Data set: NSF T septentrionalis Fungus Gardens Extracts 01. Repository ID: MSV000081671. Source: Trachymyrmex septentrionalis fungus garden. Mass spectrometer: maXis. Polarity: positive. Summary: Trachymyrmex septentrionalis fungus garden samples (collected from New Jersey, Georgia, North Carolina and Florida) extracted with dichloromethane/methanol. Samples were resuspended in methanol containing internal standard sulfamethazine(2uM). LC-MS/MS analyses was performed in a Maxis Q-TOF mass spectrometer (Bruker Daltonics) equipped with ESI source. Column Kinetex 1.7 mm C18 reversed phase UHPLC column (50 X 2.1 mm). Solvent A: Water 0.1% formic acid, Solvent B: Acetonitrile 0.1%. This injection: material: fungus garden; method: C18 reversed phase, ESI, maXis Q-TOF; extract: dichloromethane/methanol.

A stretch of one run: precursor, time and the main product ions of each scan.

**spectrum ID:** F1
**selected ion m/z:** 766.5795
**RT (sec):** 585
236.149 (Intensität 7)
334.163 (Intensität 7)
337.268 (Intensität 5)
350.154 (Intensität 4)
352.167 (Intensität 6)
361.211 (Intensität 4)
389.209 (Intensität 6)
474.378 (Intensität 30)
475.381 (Intensität 7)
510.342 (Intensität 6)
528.352 (Intensität 8)
571.474 (Intensität 4)
628.475 (Intensität 4)
661.470 (Intensität 8)
661.496 (Intensität 9)
662.509 (Intensität 7)
748.569 (Intensität 19)
749.573 (Intensität 20)
750.584 (Intensität 6)
762.557 (Intensität 5)
763.557 (Intensität 5)
766.583 (Intensität 100)

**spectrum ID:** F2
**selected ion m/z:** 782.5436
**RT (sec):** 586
184.072 (Intensität 61)
309.241 (Intensität 100)
310.243 (Intensität 22)
337.270 (Intensität 84)
353.275 (Intensität 19)
472.368 (Intensität 15)
499.379 (Intensität 17)
571.470 (Intensität 64)
589.525 (Intensität 19)
591.536 (Intensität 17)
601.501 (Intensität 16)
602.578 (Intensität 16)
617.511 (Intensität 86)
618.519 (Intensität 22)
635.460 (Intensität 15)
737.486 (Intensität 19)
748.570 (Intensität 16)
760.603 (Intensität 79)
762.628 (Intensität 24)
779.500 (Intensität 27)
780.497 (Intensität 18)
780.598 (Intensität 28)

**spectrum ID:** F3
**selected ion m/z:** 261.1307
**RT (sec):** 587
182.085 (Intensität 9)
184.097 (Intensität 9)
192.876 (Intensität 14)
222.112 (Intensität 14)
261.130 (Intensität 100)

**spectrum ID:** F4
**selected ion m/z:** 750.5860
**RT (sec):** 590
184.073 (Intensität 100)
185.082 (Intensität 8)
276.266 (Intensität 9)
474.378 (Intensität 28)
475.382 (Intensität 22)
481.356 (Intensität 22)
494.389 (Intensität 11)
513.368 (Intensität 19)
514.374 (Intensität 13)
563.494 (Intensität 17)
564.502 (Intensität 14)
591.534 (Intensität 14)
602.444 (Intensität 10)
617.517 (Intensität 9)
732.571 (Intensität 94)
732.641 (Intensität 9)
733.580 (Intensität 49)
734.593 (Intensität 32)
735.598 (Intensität 24)
747.575 (Intensität 47)
748.575 (Intensität 76)
750.584 (Intensität 25)

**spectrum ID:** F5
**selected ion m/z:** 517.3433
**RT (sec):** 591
191.145 (Intensität 6)
246.196 (Intensität 5)
251.046 (Intensität 47)
252.052 (Intensität 3)
253.052 (Intensität 4)
271.145 (Intensität 4)
296.138 (Intensität 3)
307.110 (Intensität 96)
308.113 (Intensität 13)
309.100 (Intensität 4)
353.802 (Intensität 3)
363.172 (Intensität 100)
363.238 (Intensität 3)
364.173 (Intensität 30)
365.173 (Intensität 4)
381.179 (Intensität 3)
384.767 (Intensität 4)
407.263 (Intensität 4)
419.237 (Intensität 17)
499.266 (Intensität 3)
515.378 (Intensität 3)
515.550 (Intensität 4)

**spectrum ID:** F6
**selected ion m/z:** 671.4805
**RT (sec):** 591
249.223 (Intensität 9)
262.232 (Intensität 9)
265.254 (Intensität 9)
335.259 (Intensität 9)
337.273 (Intensität 15)
359.254 (Intensität 11)
391.250 (Intensität 9)
431.272 (Intensität 9)
447.359 (Intensität 10)
493.389 (Intensität 9)
494.392 (Intensität 13)
515.380 (Intensität 9)
541.391 (Intensität 10)
556.411 (Intensität 9)
573.490 (Intensität 17)
583.391 (Intensität 100)
584.392 (Intensität 37)
585.404 (Intensität 10)
653.471 (Intensität 40)
654.474 (Intensität 9)
669.468 (Intensität 31)
671.481 (Intensität 21)

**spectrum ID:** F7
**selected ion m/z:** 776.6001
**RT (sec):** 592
184.071 (Intensität 3)
480.370 (Intensität 4)
481.371 (Intensität 3)
494.388 (Intensität 2)
496.360 (Intensität 12)
497.369 (Intensität 4)
498.379 (Intensität 27)
499.380 (Intensität 7)
512.357 (Intensität 8)
513.354 (Intensität 2)
593.459 (Intensität 2)
632.564 (Intensität 4)
719.523 (Intensität 3)
758.593 (Intensität 100)
759.594 (Intensität 52)
760.601 (Intensität 14)
761.609 (Intensität 3)
774.588 (Intensität 54)
776.590 (Intensität 11)

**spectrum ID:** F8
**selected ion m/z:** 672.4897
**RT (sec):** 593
247.131 (Intensität 15)
257.245 (Intensität 22)
261.217 (Intensität 33)
277.298 (Intensität 14)
291.167 (Intensität 13)
312.148 (Intensität 15)
315.181 (Intensität 13)
324.298 (Intensität 14)
382.222 (Intensität 13)
402.294 (Intensität 12)
404.246 (Intensität 13)
418.281 (Intensität 19)
473.368 (Intensität 12)
573.494 (Intensität 24)
576.503 (Intensität 23)
583.396 (Intensität 100)
584.400 (Intensität 35)
611.461 (Intensität 19)
653.478 (Intensität 23)
654.521 (Intensität 21)
669.470 (Intensität 14)
672.485 (Intensität 30)

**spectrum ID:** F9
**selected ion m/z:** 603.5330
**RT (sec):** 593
173.095 (Intensität 15)
177.125 (Intensität 15)
207.130 (Intensität 16)
209.091 (Intensität 15)
226.144 (Intensität 17)
263.163 (Intensität 20)
279.239 (Intensität 17)
293.207 (Intensität 14)
322.278 (Intensität 18)
325.201 (Intensität 14)
360.187 (Intensität 18)
367.270 (Intensität 16)
376.258 (Intensität 16)
378.206 (Intensität 18)
416.245 (Intensität 19)
458.309 (Intensität 17)
490.317 (Intensität 54)
492.358 (Intensität 16)
506.442 (Intensität 16)
600.562 (Intensität 15)
601.454 (Intensität 35)
603.532 (Intensität 100)

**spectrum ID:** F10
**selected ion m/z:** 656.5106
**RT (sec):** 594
203.030 (Intensität 7)
204.115 (Intensität 6)
235.229 (Intensität 5)
250.255 (Intensität 5)
273.228 (Intensität 6)
313.262 (Intensität 5)
324.291 (Intensität 4)
341.260 (Intensität 6)
377.326 (Intensität 5)
379.292 (Intensität 6)
383.245 (Intensität 65)
384.243 (Intensität 10)
396.275 (Intensität 5)
399.362 (Intensität 6)
467.373 (Intensität 100)
468.379 (Intensität 20)
471.422 (Intensität 5)
512.281 (Intensität 5)
637.414 (Intensität 5)
654.482 (Intensität 8)
654.603 (Intensität 6)
654.688 (Intensität 6)

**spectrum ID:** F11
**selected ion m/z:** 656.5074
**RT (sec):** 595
178.091 (Intensität 4)
184.070 (Intensität 4)
209.183 (Intensität 4)
237.217 (Intensität 4)
239.234 (Intensität 8)
249.218 (Intensität 5)
294.243 (Intensität 6)
326.279 (Intensität 5)
369.309 (Intensität 15)
383.242 (Intensität 55)
384.242 (Intensität 15)
392.249 (Intensität 5)
467.370 (Intensität 100)
468.374 (Intensität 40)
469.376 (Intensität 7)
509.036 (Intensität 5)
542.498 (Intensität 5)
582.247 (Intensität 5)
584.446 (Intensität 5)
623.378 (Intensität 5)
654.660 (Intensität 4)
656.500 (Intensität 20)

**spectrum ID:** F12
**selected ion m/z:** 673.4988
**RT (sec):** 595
239.237 (Intensität 8)
261.221 (Intensität 9)
277.223 (Intensität 6)
308.297 (Intensität 7)
317.244 (Intensität 8)
335.220 (Intensität 13)
336.224 (Intensität 8)
373.306 (Intensität 7)
391.248 (Intensität 6)
453.354 (Intensität 8)
467.384 (Intensität 9)
531.366 (Intensität 11)
543.360 (Intensität 9)
563.489 (Intensität 9)
573.487 (Intensität 20)
574.492 (Intensität 12)
575.495 (Intensität 8)
583.392 (Intensität 6)
605.487 (Intensität 6)
610.455 (Intensität 6)
671.486 (Intensität 7)
673.499 (Intensität 100)
